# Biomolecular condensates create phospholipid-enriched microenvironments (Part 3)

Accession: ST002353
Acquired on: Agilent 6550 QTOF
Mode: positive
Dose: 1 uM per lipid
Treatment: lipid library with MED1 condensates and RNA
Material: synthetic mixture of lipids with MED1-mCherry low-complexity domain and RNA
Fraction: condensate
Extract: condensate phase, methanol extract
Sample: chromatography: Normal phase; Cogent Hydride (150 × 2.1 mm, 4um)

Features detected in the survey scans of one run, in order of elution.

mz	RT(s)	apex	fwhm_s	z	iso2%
289.242	1667	1.5e4	7	-	-
287.230	1667	1.4e4	7	-	-
239.192	1667	1.4e4	7	-	-
242.169	1667	1.3e4	7	-	-
281.169	1667	1.2e4	7	-	-
181.153	1667	1.1e4	7	-	-
190.100	1667	1.1e4	7	-	-
220.143	1670	2.5e4	45	-	-
322.239	1670	2.3e4	45	-	-
347.184	1670	1.9e4	45	-	-
197.082	1671	2.2e4	45	-	-
247.131	1671	1.9e4	45	-	-
345.070	1671	1.8e4	45	-	-
210.122	1671	1.8e4	45	-	-
227.130	1671	1.4e4	10	-	-
229.089	1671	1.2e4	38	-	-
190.108	1671	1.0e4	13	-	-
267.231	1672	1.0e4	8	-	-
342.227	1673	2.3e4	45	-	-
281.248	1673	1.1e4	25	-	-
351.229	1674	4.1e4	45	-	-
249.222	1674	3.7e4	45	-	-
195.103	1674	3.3e4	45	-	-
219.174	1674	3.2e4	45	-	-
370.259	1674	3.1e4	45	-	-
356.244	1674	2.3e4	45	-	-
420.332	1674	2.1e4	45	-	-
310.125	1674	1.9e4	45	-	-
270.207	1674	1.6e4	45	-	-
242.176	1674	1.4e4	45	-	-
249.147	1674	1.1e4	45	-	-
211.205	1674	1.0e4	10	-	-
384.261	1674	9.9e3	8	-	-
365.167	1674	9.8e3	10	-	-
369.239	1675	3.2e4	45	-	-
341.198	1675	2.2e4	45	-	-
213.114	1675	1.6e4	45	-	-
223.126	1675	1.6e4	35	-	-
259.195	1675	1.5e4	10	-	-
264.243	1675	1.1e4	45	-	-
